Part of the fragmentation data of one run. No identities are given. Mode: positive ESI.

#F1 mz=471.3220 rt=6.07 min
m=113.0254 i=10
m=133.1119 i=10
m=135.1181 i=9
m=149.0238 i=11
m=149.0326 i=12
m=157.1081 i=8
m=171.0650 i=22
m=173.1338 i=23
m=215.0942 i=12
m=231.1785 i=9
m=265.1115 i=11
m=281.1068 i=19
m=299.1183 i=10
m=407.3425 i=11
m=435.3284 i=23
m=435.3461 i=14
m=453.3366 i=100
m=454.3375 i=54

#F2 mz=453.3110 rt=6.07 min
m=107.0859 i=13
m=113.0216 i=17
m=113.0281 i=46
m=114.0929 i=18
m=169.1024 i=11
m=171.0665 i=100
m=185.1342 i=10
m=189.1639 i=21
m=191.1437 i=11
m=209.0759 i=12
m=265.1039 i=12
m=273.2377 i=13
m=324.2024 i=12
m=353.2253 i=14
m=367.1488 i=11
m=409.3086 i=24
m=425.3350 i=11
m=435.3326 i=13

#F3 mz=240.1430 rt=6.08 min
m=133.1120 i=5
m=158.1600 i=3
m=171.1013 i=3
m=182.0986 i=3
m=183.1193 i=4
m=184.0640 i=5
m=184.0749 i=4
m=185.0714 i=8
m=196.1081 i=12
m=196.1202 i=13
m=197.1142 i=4
m=197.1238 i=12
m=210.1295 i=26
m=210.1397 i=12
m=211.1371 i=100
m=212.1431 i=13
m=224.1481 i=14
m=225.1493 i=13

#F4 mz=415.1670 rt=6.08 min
m=114.0911 i=12
m=121.1025 i=11
m=233.1392 i=10
m=272.1045 i=12
m=283.1197 i=89
m=287.0772 i=41
m=288.0680 i=8
m=291.1866 i=8
m=293.3681 i=11
m=297.1314 i=22
m=299.1186 i=16
m=313.1290 i=18
m=334.1607 i=8
m=343.1370 i=100
m=344.1591 i=11
m=359.1234 i=10
m=383.2367 i=13
m=409.8306 i=11

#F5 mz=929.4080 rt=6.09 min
m=269.0934 i=48
m=269.1068 i=28
m=270.0945 i=67
m=270.1058 i=29
m=271.1013 i=29
m=432.1538 i=37
m=433.1536 i=40
m=516.2293 i=50
m=517.2350 i=100
m=518.2365 i=52
m=561.2554 i=61
m=562.2592 i=54
m=563.2710 i=32
m=679.2950 i=87
m=724.3134 i=84
m=725.3133 i=98
m=767.3593 i=40
m=929.4075 i=46

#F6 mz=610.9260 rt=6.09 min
m=114.0931 i=32
m=134.0495 i=25
m=210.1507 i=27
m=228.1588 i=100
m=302.2594 i=30
m=309.2532 i=23
m=397.3020 i=29
m=447.6847 i=31
m=464.8812 i=25
m=481.8771 i=81
m=490.3729 i=24
m=538.4026 i=41
m=538.9087 i=71
m=545.4019 i=24
m=558.7329 i=36
m=601.9404 i=40
m=602.4282 i=32
m=608.5079 i=25

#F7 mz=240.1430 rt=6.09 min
m=181.0899 i=3
m=182.0953 i=4
m=182.1052 i=4
m=184.0658 i=12
m=184.1075 i=6
m=185.0821 i=6
m=196.1120 i=18
m=197.1082 i=4
m=197.1222 i=13
m=198.1246 i=6
m=209.1243 i=4
m=210.1281 i=26
m=210.1374 i=10
m=211.1358 i=100
m=212.1440 i=10
m=224.1440 i=9
m=225.1519 i=20
m=226.1545 i=4

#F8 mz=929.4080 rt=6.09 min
m=269.0948 i=46
m=270.0949 i=100
m=515.2274 i=35
m=516.2303 i=84
m=516.2564 i=22
m=517.2325 i=43
m=517.2515 i=31
m=561.2487 i=41
m=562.2629 i=53
m=563.2659 i=36
m=679.2980 i=85
m=680.2927 i=52
m=723.3126 i=28
m=724.3051 i=95
m=724.3244 i=44
m=725.3193 i=45
m=883.3961 i=24
m=929.4199 i=44

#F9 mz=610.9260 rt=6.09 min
m=196.1354 i=36
m=197.0652 i=31
m=210.1491 i=30
m=245.1845 i=40
m=268.0725 i=29
m=325.7737 i=37
m=341.2408 i=32
m=409.8290 i=47
m=423.2874 i=28
m=454.3263 i=38
m=467.6573 i=33
m=481.8668 i=59
m=538.3980 i=30
m=538.9113 i=79
m=601.9374 i=100
m=602.4058 i=62
m=602.4443 i=48
m=602.9433 i=31

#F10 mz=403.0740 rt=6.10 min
m=114.0934 i=82
m=126.1025 i=57
m=131.0978 i=79
m=133.0985 i=49
m=149.0280 i=57
m=186.1041 i=49
m=187.1464 i=60
m=188.0754 i=96
m=207.0647 i=85
m=213.2076 i=49
m=229.0502 i=57
m=264.1273 i=100
m=265.1099 i=78
m=331.2082 i=89
m=339.2060 i=78
m=345.1664 i=62
m=362.2284 i=61
m=386.2114 i=81

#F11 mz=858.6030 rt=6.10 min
m=207.0595 i=1
m=384.2319 i=1
m=439.1274 i=1
m=477.1244 i=1
m=492.1688 i=1
m=574.2579 i=1
m=581.7093 i=1
m=631.4098 i=1
m=646.6996 i=1
m=716.8245 i=2
m=728.2377 i=1
m=769.5373 i=1
m=804.5200 i=1
m=828.0872 i=1
m=841.1796 i=1
m=841.2039 i=1
m=850.8621 i=1
m=858.6055 i=100

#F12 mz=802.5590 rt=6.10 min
m=147.1230 i=1
m=241.1967 i=1
m=381.1597 i=1
m=481.3527 i=1
m=510.2631 i=1
m=618.2700 i=1
m=636.3671 i=1
m=640.1681 i=1
m=681.2377 i=1
m=707.3245 i=1
m=721.0227 i=1
m=775.2183 i=1
m=781.0588 i=1
m=783.1130 i=1
m=786.4659 i=1
m=791.8080 i=2
m=794.0547 i=1
m=802.5645 i=100

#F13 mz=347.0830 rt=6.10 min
m=67.0545 i=10
m=84.9629 i=10
m=100.1105 i=12
m=117.0779 i=20
m=161.0601 i=23
m=171.0092 i=9
m=181.1065 i=10
m=185.0678 i=13
m=213.0945 i=12
m=220.0954 i=11
m=227.1831 i=12
m=247.0598 i=100
m=248.0626 i=20
m=248.1545 i=10
m=250.1298 i=11
m=277.1977 i=13
m=302.2006 i=13
m=330.2141 i=11

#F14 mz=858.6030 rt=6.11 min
m=129.0629 i=1
m=381.1294 i=1
m=422.1264 i=1
m=479.1888 i=1
m=479.2072 i=1
m=533.2071 i=1
m=534.1433 i=1
m=580.2077 i=1
m=591.7581 i=1
m=596.0667 i=1
m=617.6585 i=1
m=638.4738 i=1
m=674.3179 i=1
m=694.4880 i=1
m=759.3834 i=1
m=840.4247 i=1
m=849.4179 i=1
m=858.6030 i=100

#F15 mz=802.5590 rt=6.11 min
m=231.0936 i=1
m=319.1117 i=2
m=394.0822 i=1
m=457.1753 i=1
m=457.7812 i=1
m=514.3854 i=1
m=565.2372 i=2
m=584.2473 i=1
m=611.9648 i=1
m=700.2134 i=3
m=722.2466 i=1
m=738.5131 i=1
m=746.0173 i=1
m=773.5031 i=1
m=774.6240 i=1
m=787.8226 i=1
m=798.3013 i=1
m=802.5654 i=100

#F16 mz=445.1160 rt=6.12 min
m=114.0957 i=64
m=149.0275 i=43
m=173.1380 i=38
m=189.0563 i=39
m=195.1390 i=42
m=196.1714 i=51
m=213.1942 i=45
m=221.1914 i=46
m=247.0551 i=45
m=267.7269 i=40
m=273.0866 i=68
m=274.0770 i=100
m=295.1943 i=38
m=333.7777 i=61
m=345.1560 i=38
m=346.0623 i=96
m=368.3115 i=41
m=402.2300 i=74

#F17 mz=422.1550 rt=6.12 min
m=98.0225 i=6
m=98.0281 i=6
m=116.0366 i=3
m=119.0912 i=3
m=149.0241 i=100
m=150.0216 i=3
m=150.0305 i=6
m=166.1223 i=4
m=170.1168 i=11
m=180.1058 i=7
m=201.1718 i=5
m=207.0668 i=41
m=208.0708 i=6
m=216.1319 i=4
m=227.1973 i=3
m=256.1604 i=7
m=283.2520 i=3
m=288.1630 i=6

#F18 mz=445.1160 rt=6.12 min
m=109.1035 i=24
m=114.0902 i=100
m=151.0404 i=23
m=155.1097 i=28
m=155.1375 i=24
m=195.1438 i=24
m=196.1412 i=24
m=207.0716 i=19
m=207.1282 i=21
m=220.1846 i=23
m=273.0836 i=24
m=274.0838 i=25
m=296.1981 i=48
m=345.0617 i=48
m=346.0637 i=63
m=389.8174 i=27
m=411.1962 i=22
m=418.3509 i=20

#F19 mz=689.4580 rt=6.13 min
m=116.0690 i=72
m=151.0342 i=47
m=207.0663 i=44
m=273.1374 i=50
m=346.2024 i=56
m=360.1737 i=42
m=462.2197 i=52
m=518.4131 i=78
m=519.1507 i=44
m=545.4028 i=88
m=618.4774 i=42
m=629.2952 i=100
m=641.9045 i=44
m=643.1218 i=56
m=662.4433 i=92
m=669.9052 i=47
m=672.3650 i=43
m=680.8961 i=44

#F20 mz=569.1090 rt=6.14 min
m=149.0211 i=5
m=149.0321 i=4
m=171.0002 i=4
m=207.0591 i=6
m=207.0686 i=23
m=207.0803 i=4
m=208.0818 i=4
m=229.0483 i=100
m=237.0793 i=5
m=265.1055 i=4
m=363.0769 i=4
m=391.7184 i=4
m=409.3467 i=3
m=425.0837 i=7
m=551.3077 i=4
m=552.2676 i=7
m=552.3604 i=4
m=552.4125 i=8

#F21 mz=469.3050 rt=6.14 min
m=73.0411 i=53
m=109.1083 i=83
m=114.0878 i=52
m=119.0833 i=51
m=161.1309 i=87
m=173.1444 i=68
m=187.1513 i=100
m=189.1589 i=59
m=191.1119 i=52
m=191.1574 i=60
m=199.1577 i=89
m=201.1659 i=65
m=227.1779 i=64
m=229.2009 i=93
m=239.1889 i=54
m=279.2166 i=53
m=451.3336 i=54
m=469.2991 i=83

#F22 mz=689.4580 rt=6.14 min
m=129.0535 i=30
m=200.1347 i=33
m=230.0497 i=37
m=293.2281 i=57
m=368.0754 i=32
m=446.1555 i=30
m=465.4589 i=100
m=480.2036 i=62
m=530.3703 i=43
m=561.0378 i=31
m=567.4044 i=39
m=594.7896 i=61
m=644.3214 i=32
m=646.1534 i=33
m=650.3998 i=56
m=661.0668 i=31
m=667.9335 i=40
m=671.8506 i=68

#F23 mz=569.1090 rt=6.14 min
m=142.1647 i=10
m=149.0244 i=9
m=171.0789 i=9
m=207.0640 i=43
m=207.0744 i=20
m=229.0468 i=100
m=229.0606 i=23
m=237.0763 i=12
m=265.1163 i=13
m=299.1479 i=10
m=363.0783 i=12
m=393.8095 i=14
m=403.1068 i=10
m=441.1850 i=9
m=508.2199 i=9
m=510.1528 i=10
m=510.2076 i=9
m=546.2939 i=17

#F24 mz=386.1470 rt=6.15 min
m=226.0500 i=5
m=304.0972 i=100
m=305.1012 i=13

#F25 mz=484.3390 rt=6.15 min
m=166.1248 i=21
m=166.1327 i=15
m=265.2309 i=44
m=266.2034 i=31
m=266.2166 i=99
m=267.2169 i=22
m=283.2377 i=57
m=284.2253 i=100
m=300.2772 i=12
m=301.2535 i=43
m=324.2225 i=10
m=423.2331 i=30
m=423.2506 i=16
m=439.2311 i=22
m=448.3621 i=12
m=466.3652 i=9
m=467.2281 i=12
m=467.3665 i=10

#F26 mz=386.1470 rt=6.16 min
m=226.0507 i=5
m=286.0843 i=2
m=304.0973 i=100
m=305.1028 i=12

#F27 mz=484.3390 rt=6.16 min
m=143.0965 i=25
m=229.0499 i=20
m=265.2308 i=18
m=266.2111 i=100
m=266.2213 i=31
m=283.2402 i=52
m=284.2130 i=29
m=284.2292 i=24
m=284.2467 i=26
m=301.2589 i=22
m=343.1477 i=17
m=396.1766 i=17
m=424.2601 i=18
m=439.2206 i=23
m=439.2397 i=26
m=449.3401 i=22
m=466.3729 i=47
m=467.2369 i=24

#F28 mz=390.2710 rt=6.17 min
m=91.0542 i=18
m=123.1223 i=13
m=149.0227 i=14
m=150.1212 i=23
m=150.1280 i=24
m=150.1348 i=27
m=192.1736 i=68
m=192.1830 i=68
m=204.1736 i=32
m=205.1855 i=17
m=219.1991 i=60
m=232.2057 i=25
m=274.2545 i=100
m=275.2594 i=39
m=291.1529 i=19
m=293.1512 i=17
m=297.9153 i=24
m=308.2275 i=25

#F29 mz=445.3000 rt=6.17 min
m=114.0898 i=100
m=141.0829 i=16
m=149.0235 i=18
m=149.0365 i=18
m=155.1384 i=19
m=196.1691 i=17
m=209.1669 i=16
m=228.1617 i=13
m=266.2229 i=15
m=272.2040 i=14
m=276.1731 i=13
m=306.1407 i=16
m=324.7500 i=18
m=331.7532 i=26
m=341.2441 i=16
m=352.0292 i=15
m=384.2888 i=14
m=405.1559 i=20

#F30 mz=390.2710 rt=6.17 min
m=100.1199 i=16
m=122.1098 i=18
m=145.1020 i=25
m=149.0240 i=23
m=150.1291 i=29
m=173.1346 i=14
m=192.1750 i=58
m=204.1755 i=20
m=207.0731 i=32
m=219.2007 i=19
m=220.2135 i=15
m=232.2122 i=26
m=259.1648 i=14
m=274.2564 i=100
m=276.2427 i=18
m=292.2650 i=29
m=308.2227 i=29
m=390.2693 i=49

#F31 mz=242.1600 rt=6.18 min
m=158.0983 i=2
m=171.1039 i=3
m=172.1153 i=2
m=183.0440 i=2
m=184.1104 i=5
m=185.1214 i=6
m=198.1231 i=6
m=198.1319 i=14
m=199.1351 i=8
m=199.1463 i=7
m=200.1440 i=3
m=212.1430 i=11
m=213.1513 i=100
m=214.1537 i=9
m=214.1670 i=6
m=227.1703 i=21

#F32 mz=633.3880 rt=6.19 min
m=151.0466 i=34
m=206.1226 i=30
m=235.1660 i=35
m=275.2171 i=48
m=323.2415 i=54
m=331.0779 i=32
m=421.3474 i=66
m=426.8954 i=49
m=439.3619 i=27
m=464.0053 i=43
m=496.3796 i=41
m=542.4252 i=31
m=575.1213 i=32
m=590.0933 i=30
m=593.1789 i=43
m=615.4189 i=30
m=619.0922 i=100
m=633.3818 i=92

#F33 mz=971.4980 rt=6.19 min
m=411.2928 i=14
m=435.3231 i=14
m=451.3201 i=63
m=451.3374 i=28
m=452.3240 i=26
m=469.3320 i=100
m=470.3348 i=44
m=487.3373 i=36
m=488.3626 i=11
m=627.3592 i=30
m=633.4022 i=15
m=645.3705 i=33
m=646.3702 i=13
m=663.3721 i=88
m=664.3738 i=41
m=825.4343 i=33
m=826.4346 i=22
m=971.4926 i=24

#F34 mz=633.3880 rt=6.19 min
m=135.0837 i=81
m=163.1516 i=62
m=196.0850 i=36
m=277.2192 i=37
m=342.2634 i=43
m=383.2196 i=42
m=396.8008 i=61
m=437.3370 i=38
m=439.3486 i=40
m=439.3698 i=91
m=440.3555 i=39
m=468.7268 i=37
m=504.3945 i=100
m=525.9033 i=39
m=595.4738 i=71
m=611.4135 i=40
m=616.4156 i=38
m=633.3869 i=65

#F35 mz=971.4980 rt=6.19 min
m=433.3087 i=5
m=451.3203 i=54
m=452.3254 i=16
m=469.3336 i=100
m=470.3362 i=24
m=487.3351 i=16
m=487.3542 i=15
m=488.3468 i=8
m=627.3571 i=10
m=645.3552 i=7
m=645.3763 i=9
m=663.3667 i=23
m=663.3932 i=13
m=664.3652 i=6
m=664.3882 i=10
m=825.4186 i=8
m=825.4578 i=6
m=971.5108 i=5

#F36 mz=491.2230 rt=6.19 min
m=133.0829 i=57
m=153.0576 i=44
m=159.0520 i=32
m=166.0965 i=31
m=183.1001 i=48
m=189.0581 i=34
m=241.1814 i=38
m=246.1203 i=33
m=267.9843 i=52
m=279.1360 i=33
m=283.0814 i=32
m=287.1500 i=52
m=297.7454 i=35
m=326.2823 i=42
m=389.8165 i=100
m=416.3401 i=37
m=473.2274 i=33
m=475.3925 i=36

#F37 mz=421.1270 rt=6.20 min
m=87.0117 i=4
m=87.0438 i=10
m=111.0453 i=16
m=129.0550 i=16
m=149.0234 i=67
m=157.0486 i=45
m=157.0565 i=20
m=189.0535 i=16
m=207.0663 i=100
m=208.0634 i=5
m=215.0917 i=56
m=215.1281 i=7
m=216.1016 i=5
m=265.1029 i=16
m=265.1145 i=19
m=273.1667 i=5
m=363.1370 i=5
m=363.1522 i=9

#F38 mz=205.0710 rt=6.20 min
m=83.0045 i=3
m=105.0811 i=3
m=120.0840 i=3
m=127.0554 i=29
m=128.0532 i=2
m=128.0608 i=7
m=130.0867 i=3
m=165.0716 i=10
m=165.0808 i=4
m=178.0744 i=12
m=178.0822 i=8
m=179.0746 i=2
m=189.0720 i=29
m=190.0794 i=71
m=191.0773 i=6
m=201.8501 i=3
m=202.0811 i=40
m=203.0855 i=100

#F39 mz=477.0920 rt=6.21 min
m=114.0880 i=32
m=130.1144 i=26
m=149.0259 i=100
m=163.0906 i=36
m=178.0563 i=27
m=207.0689 i=61
m=227.0771 i=22
m=239.1262 i=57
m=240.1983 i=26
m=242.1380 i=24
m=274.7069 i=27
m=320.0956 i=26
m=346.1724 i=26
m=349.2010 i=31
m=352.1876 i=35
m=367.9454 i=25
m=394.2012 i=27
m=437.3479 i=26

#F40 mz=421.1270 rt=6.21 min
m=87.0425 i=11
m=99.0073 i=9
m=111.0448 i=6
m=111.0517 i=12
m=129.0546 i=17
m=129.0630 i=7
m=149.0231 i=41
m=149.0304 i=14
m=150.0286 i=5
m=157.0503 i=67
m=157.0874 i=11
m=189.0555 i=21
m=207.0668 i=100
m=208.0677 i=8
m=215.0932 i=55
m=247.0575 i=6
m=247.1023 i=5
m=265.1079 i=29

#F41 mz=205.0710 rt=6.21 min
m=106.0730 i=10
m=120.0832 i=5
m=127.0544 i=29
m=127.0612 i=7
m=128.0644 i=11
m=134.0987 i=6
m=165.0673 i=9
m=165.0759 i=10
m=177.0708 i=5
m=178.0819 i=47
m=179.0891 i=5
m=189.0681 i=28
m=189.0774 i=19
m=190.0775 i=81
m=191.0815 i=13
m=202.0790 i=61
m=203.0832 i=100
m=203.0938 i=48

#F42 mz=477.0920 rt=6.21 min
m=114.0958 i=74
m=145.0860 i=84
m=148.1299 i=49
m=177.1341 i=40
m=207.0659 i=86
m=212.1265 i=58
m=221.0522 i=48
m=239.1837 i=46
m=251.0755 i=40
m=265.1182 i=100
m=321.0694 i=41
m=334.1385 i=49
m=366.2294 i=48
m=389.1956 i=50
m=399.3043 i=41
m=431.2269 i=48
m=435.7660 i=46
m=437.1176 i=54

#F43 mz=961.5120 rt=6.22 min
m=147.0655 i=4
m=163.1469 i=4
m=191.1787 i=15
m=207.1750 i=4
m=423.3233 i=13
m=441.3371 i=100
m=442.3429 i=25
m=459.3490 i=34
m=460.3556 i=14
m=477.3581 i=6
m=599.3616 i=16
m=600.3673 i=6
m=617.3719 i=6
m=635.3746 i=6
m=635.3964 i=6
m=636.3827 i=5
m=815.4463 i=7
m=816.4450 i=5

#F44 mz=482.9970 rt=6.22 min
m=100.1181 i=23
m=114.0895 i=100
m=114.0987 i=38
m=148.1238 i=19
m=150.0276 i=28
m=171.0070 i=23
m=196.1763 i=29
m=207.0662 i=27
m=209.1568 i=18
m=210.1596 i=21
m=266.2256 i=26
m=268.2178 i=22
m=291.0674 i=20
m=333.2142 i=46
m=348.9609 i=29
m=409.3293 i=22
m=421.1983 i=20
m=424.1696 i=19

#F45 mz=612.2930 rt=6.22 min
m=155.1114 i=73
m=207.0671 i=64
m=210.1497 i=90
m=229.0602 i=71
m=233.1553 i=67
m=247.0784 i=82
m=341.1804 i=62
m=428.2082 i=63
m=439.0518 i=65
m=441.3796 i=87
m=443.2809 i=100
m=461.1394 i=87
m=461.1564 i=76
m=466.6967 i=63
m=530.7148 i=91
m=542.3521 i=59
m=565.2229 i=76
m=571.2621 i=60

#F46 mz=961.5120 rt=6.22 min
m=147.0668 i=4
m=163.1482 i=3
m=191.1800 i=16
m=309.1188 i=4
m=423.3223 i=7
m=441.3379 i=100
m=442.3388 i=21
m=459.3469 i=48
m=460.3537 i=11
m=460.3723 i=4
m=477.3606 i=6
m=599.3621 i=16
m=600.3646 i=6
m=617.3792 i=6
m=635.3864 i=5
m=653.3962 i=5
m=815.4400 i=9
m=816.4621 i=4

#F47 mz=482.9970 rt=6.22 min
m=114.0942 i=100
m=149.0285 i=29
m=155.1370 i=20
m=171.0058 i=46
m=182.1544 i=22
m=196.1711 i=20
m=207.0650 i=17
m=213.1407 i=24
m=220.1809 i=18
m=228.1650 i=20
m=228.1744 i=18
m=317.0592 i=17
m=323.2397 i=19
m=363.0586 i=17
m=363.0726 i=32
m=431.8402 i=40
m=454.3409 i=18
m=465.2191 i=23

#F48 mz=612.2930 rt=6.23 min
m=201.1392 i=4
m=233.1591 i=4
m=237.0971 i=4
m=245.1320 i=4
m=263.1549 i=5
m=313.1720 i=5
m=421.1118 i=4
m=441.3521 i=4
m=451.9676 i=6
m=462.1447 i=5
m=468.3263 i=5
m=482.3643 i=7
m=554.2875 i=5
m=557.3314 i=4
m=569.1996 i=5
m=594.2618 i=4
m=595.2498 i=7
m=612.3017 i=100

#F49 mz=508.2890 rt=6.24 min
m=121.0654 i=100
m=133.0840 i=31
m=133.0931 i=18
m=144.0806 i=25
m=209.1140 i=23
m=232.0726 i=82
m=240.0895 i=25
m=253.2447 i=41
m=291.1596 i=15
m=310.2691 i=14
m=326.2728 i=15
m=367.6700 i=14
m=390.2465 i=22
m=438.1924 i=15
m=467.1455 i=15
m=491.2982 i=15
m=491.3304 i=17
m=508.2885 i=42

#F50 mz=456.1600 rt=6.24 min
m=129.0549 i=3
m=149.0218 i=21
m=149.0299 i=13
m=157.0488 i=15
m=157.0573 i=5
m=207.0659 i=33
m=215.0924 i=100
m=216.0988 i=5
m=265.1049 i=13
m=265.1154 i=5
m=330.2628 i=2
m=355.1900 i=2

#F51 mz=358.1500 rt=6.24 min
m=122.0756 i=2
m=141.0634 i=2
m=209.0667 i=3
m=243.0787 i=2
m=276.1028 i=100
m=277.1059 i=14
m=313.1999 i=4
m=320.2537 i=2

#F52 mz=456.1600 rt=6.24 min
m=87.0467 i=4
m=88.0524 i=2
m=111.0434 i=2
m=129.0610 i=4
m=149.0245 i=34
m=157.0509 i=15
m=207.0667 i=22
m=215.0936 i=100
m=216.0941 i=7
m=265.1037 i=8
m=265.1179 i=8

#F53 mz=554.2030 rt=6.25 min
m=207.0686 i=17
m=228.1596 i=16
m=232.0664 i=37
m=232.0759 i=14
m=247.0695 i=20
m=271.1404 i=13
m=330.1429 i=100
m=345.1447 i=33
m=363.1076 i=20
m=372.1122 i=15
m=381.0497 i=13
m=417.8882 i=20
m=431.0069 i=13
m=513.3431 i=16
m=532.2968 i=22
m=537.1877 i=18
m=537.2108 i=15
m=537.2516 i=13

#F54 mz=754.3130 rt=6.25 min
m=155.0985 i=3
m=166.0941 i=3
m=175.9844 i=3
m=185.0797 i=4
m=193.0951 i=2
m=239.1211 i=3
m=255.1708 i=2
m=329.0803 i=3
m=511.6762 i=3
m=525.2855 i=3
m=567.9643 i=2
m=610.2942 i=4
m=615.2505 i=2
m=621.7903 i=2
m=640.2549 i=2
m=716.0550 i=4
m=746.3489 i=4
m=754.3170 i=100

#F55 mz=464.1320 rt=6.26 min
m=112.0795 i=3
m=114.0913 i=3
m=192.0739 i=3
m=207.0678 i=11
m=208.0687 i=3
m=210.0896 i=5
m=213.2035 i=3
m=229.0434 i=3
m=266.1107 i=14
m=266.1234 i=3
m=267.1201 i=3
m=282.2448 i=100
m=300.9773 i=4
m=309.2190 i=3
m=312.0873 i=5
m=333.2751 i=3
m=406.1200 i=5
m=420.1604 i=3

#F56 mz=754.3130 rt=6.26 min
m=132.1045 i=3
m=178.0644 i=3
m=298.1676 i=2
m=380.1941 i=5
m=455.0041 i=3
m=460.2427 i=3
m=463.1987 i=2
m=487.1179 i=2
m=490.1943 i=4
m=508.5587 i=4
m=552.2364 i=5
m=560.1708 i=4
m=682.0017 i=4
m=690.1652 i=4
m=708.9626 i=3
m=736.3333 i=3
m=738.3439 i=4
m=754.3162 i=100

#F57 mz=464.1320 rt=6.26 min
m=86.0993 i=5
m=114.0926 i=5
m=149.0250 i=4
m=180.1506 i=4
m=206.0455 i=3
m=207.0661 i=10
m=208.0687 i=6
m=209.0740 i=3
m=213.1967 i=5
m=227.1725 i=3
m=235.0995 i=3
m=250.0609 i=3
m=265.1119 i=10
m=266.1115 i=11
m=266.1216 i=7
m=282.2406 i=100
m=282.2537 i=62
m=352.0552 i=3

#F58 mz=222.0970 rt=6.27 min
m=147.0056 i=4
m=166.0806 i=6
m=206.0980 i=22
m=207.1048 i=100
m=208.1106 i=6
m=220.1161 i=9

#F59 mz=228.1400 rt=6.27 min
m=70.0689 i=5
m=115.0604 i=4
m=157.0872 i=6
m=157.0947 i=9
m=157.1002 i=5
m=172.0751 i=4
m=182.1048 i=4
m=184.1100 i=26
m=184.1252 i=4
m=185.1203 i=6
m=188.0630 i=7
m=196.0882 i=4
m=198.1290 i=100
m=199.1349 i=99
m=199.1440 i=59
m=200.1416 i=11
m=212.1467 i=7
m=226.1600 i=5

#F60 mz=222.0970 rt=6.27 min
m=147.0080 i=6
m=165.0646 i=3
m=166.0794 i=4
m=179.0829 i=5
m=191.0750 i=7
m=192.0803 i=5
m=206.0973 i=23
m=207.1055 i=100
m=208.1037 i=5
m=208.1210 i=5
m=220.1126 i=12

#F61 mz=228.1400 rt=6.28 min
m=105.0737 i=5
m=119.0734 i=5
m=126.0480 i=5
m=127.0594 i=6
m=142.0797 i=8
m=157.1043 i=5
m=170.0975 i=6
m=184.1097 i=6
m=185.0501 i=9
m=185.1241 i=11
m=186.1207 i=6
m=198.1279 i=71
m=199.1395 i=100
m=200.1419 i=15
m=202.0848 i=5
m=210.1053 i=6
m=213.1436 i=5
m=213.1523 i=7

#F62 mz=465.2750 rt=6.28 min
m=114.0917 i=5
m=149.0231 i=9
m=207.0616 i=4
m=208.0749 i=3
m=221.1494 i=8
m=229.0508 i=3
m=229.1842 i=8
m=237.1052 i=3
m=282.2451 i=100
m=282.2693 i=6
m=285.1645 i=5
m=288.1195 i=5
m=343.7009 i=3
m=366.1995 i=4
m=416.1805 i=3
m=421.7050 i=3
m=444.2459 i=3
m=465.2795 i=18

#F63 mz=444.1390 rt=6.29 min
m=114.0926 i=15
m=128.0782 i=8
m=149.0315 i=10
m=196.1720 i=9
m=199.1051 i=11
m=210.1633 i=9
m=211.0695 i=8
m=213.1957 i=7
m=231.0910 i=11
m=265.1207 i=9
m=268.2158 i=11
m=273.0751 i=20
m=274.0907 i=14
m=278.1344 i=10
m=312.1834 i=20
m=345.0591 i=100
m=346.0679 i=9
m=354.1737 i=8

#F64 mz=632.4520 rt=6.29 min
m=207.0639 i=52
m=235.0781 i=50
m=292.1919 i=55
m=355.2411 i=54
m=378.3348 i=63
m=437.3606 i=43
m=438.3487 i=100
m=449.7939 i=99
m=503.0527 i=51
m=523.4074 i=83
m=548.9067 i=50
m=571.2613 i=43
m=585.1174 i=48
m=589.3554 i=43
m=601.1404 i=77
m=602.1413 i=74
m=610.4498 i=44
m=615.2804 i=42

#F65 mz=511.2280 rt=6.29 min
m=98.1028 i=38
m=105.0705 i=45
m=152.0891 i=53
m=168.1134 i=84
m=196.1718 i=50
m=200.1697 i=39
m=212.1734 i=40
m=220.0632 i=52
m=229.1267 i=47
m=233.1792 i=38
m=267.1207 i=100
m=268.7108 i=38
m=281.1343 i=43
m=323.1420 i=63
m=326.2662 i=42
m=368.1484 i=41
m=475.3472 i=38
m=493.2431 i=45

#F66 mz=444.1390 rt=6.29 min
m=114.0956 i=8
m=122.0944 i=5
m=149.0274 i=5
m=162.1252 i=5
m=180.0702 i=5
m=207.0760 i=6
m=216.0722 i=10
m=247.0620 i=8
m=265.1009 i=5
m=273.0584 i=5
m=273.0726 i=10
m=278.1346 i=19
m=345.0606 i=100
m=345.2396 i=5
m=346.0604 i=19
m=346.1847 i=5
m=382.2455 i=5
m=427.1787 i=5

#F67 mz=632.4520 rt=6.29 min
m=149.0216 i=44
m=177.1730 i=49
m=212.1133 i=73
m=232.1271 i=51
m=265.1120 i=44
m=292.1880 i=50
m=359.0456 i=50
m=375.2211 i=57
m=386.1172 i=58
m=387.8055 i=95
m=394.2942 i=49
m=395.1805 i=61
m=410.2357 i=50
m=429.1567 i=50
m=479.2076 i=56
m=556.2337 i=50
m=573.1154 i=57
m=627.8134 i=100

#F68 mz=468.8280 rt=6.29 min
m=114.0919 i=100
m=149.0261 i=18
m=203.1550 i=19
m=204.9815 i=39
m=207.0727 i=26
m=220.9799 i=20
m=228.1712 i=19
m=230.0683 i=18
m=263.1639 i=19
m=266.2520 i=22
m=267.2474 i=20
m=276.7345 i=19
m=277.2288 i=24
m=285.2649 i=23
m=352.2998 i=21
m=357.2783 i=18
m=397.3020 i=20
m=411.1514 i=20

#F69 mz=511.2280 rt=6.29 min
m=102.0634 i=88
m=114.0921 i=63
m=157.0524 i=56
m=228.1618 i=49
m=229.1494 i=57
m=253.1610 i=85
m=256.7451 i=87
m=263.0248 i=51
m=268.1190 i=65
m=270.1198 i=49
m=275.1718 i=100
m=289.2009 i=79
m=293.2718 i=72
m=322.2527 i=57
m=328.3131 i=56
m=350.2010 i=80
m=450.1902 i=65
m=494.3633 i=81

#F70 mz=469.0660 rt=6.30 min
m=97.0658 i=33
m=114.0896 i=100
m=114.0953 i=74
m=114.1001 i=52
m=133.1094 i=36
m=149.0266 i=33
m=155.1410 i=50
m=160.1167 i=34
m=196.1690 i=33
m=196.1826 i=38
m=204.9795 i=64
m=225.1152 i=39
m=240.2091 i=52
m=245.1940 i=39
m=265.1140 i=46
m=268.2166 i=50
m=305.0933 i=37
m=451.3138 i=46

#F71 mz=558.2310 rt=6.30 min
m=99.0433 i=32
m=219.0258 i=27
m=231.1058 i=28
m=268.2143 i=36
m=281.1170 i=38
m=327.1581 i=28
m=386.3070 i=49
m=389.8303 i=26
m=393.1524 i=27
m=411.2612 i=31
m=424.6820 i=27
m=435.3385 i=49
m=454.3540 i=40
m=496.3439 i=33
m=510.3910 i=33
m=511.0726 i=100
m=518.2759 i=52
m=540.2278 i=36

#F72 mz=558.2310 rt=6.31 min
m=114.0945 i=100
m=114.1013 i=39
m=133.0895 i=35
m=147.1105 i=49
m=194.1620 i=49
m=211.1556 i=39
m=228.1755 i=71
m=288.1501 i=42
m=322.2522 i=32
m=346.2160 i=43
m=348.9427 i=30
m=456.2403 i=30
m=462.0269 i=39
m=484.1353 i=43
m=508.5464 i=96
m=509.8799 i=34
m=538.4105 i=30
m=543.6945 i=34

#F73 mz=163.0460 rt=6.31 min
m=77.0326 i=12
m=77.0394 i=71
m=80.9447 i=6
m=82.0097 i=6
m=91.0426 i=7
m=91.0568 i=7
m=104.0139 i=8
m=105.0372 i=100
m=105.0696 i=12
m=106.0342 i=12
m=106.0416 i=15
m=107.0442 i=14
m=107.0525 i=8
m=115.0518 i=16
m=120.1011 i=15
m=122.0219 i=10
m=147.0361 i=8
m=161.0505 i=12

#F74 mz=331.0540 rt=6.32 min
m=118.0721 i=21
m=145.0681 i=7
m=148.0468 i=22
m=148.0562 i=48
m=149.0210 i=8
m=167.0359 i=7
m=168.0061 i=100
m=168.0163 i=15
m=183.0415 i=15
m=217.0047 i=7
m=249.0610 i=8
m=259.1739 i=8
m=273.1578 i=10
m=290.1567 i=14
m=291.1785 i=7
m=295.1441 i=10
m=313.2392 i=12
m=316.0584 i=11

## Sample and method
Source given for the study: cover crops
Preparation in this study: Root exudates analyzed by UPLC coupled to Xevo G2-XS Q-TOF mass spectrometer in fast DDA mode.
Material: root exudate
Title: CoverCrop RootExudates LCMS/MS DDA
Keywords: cover crops
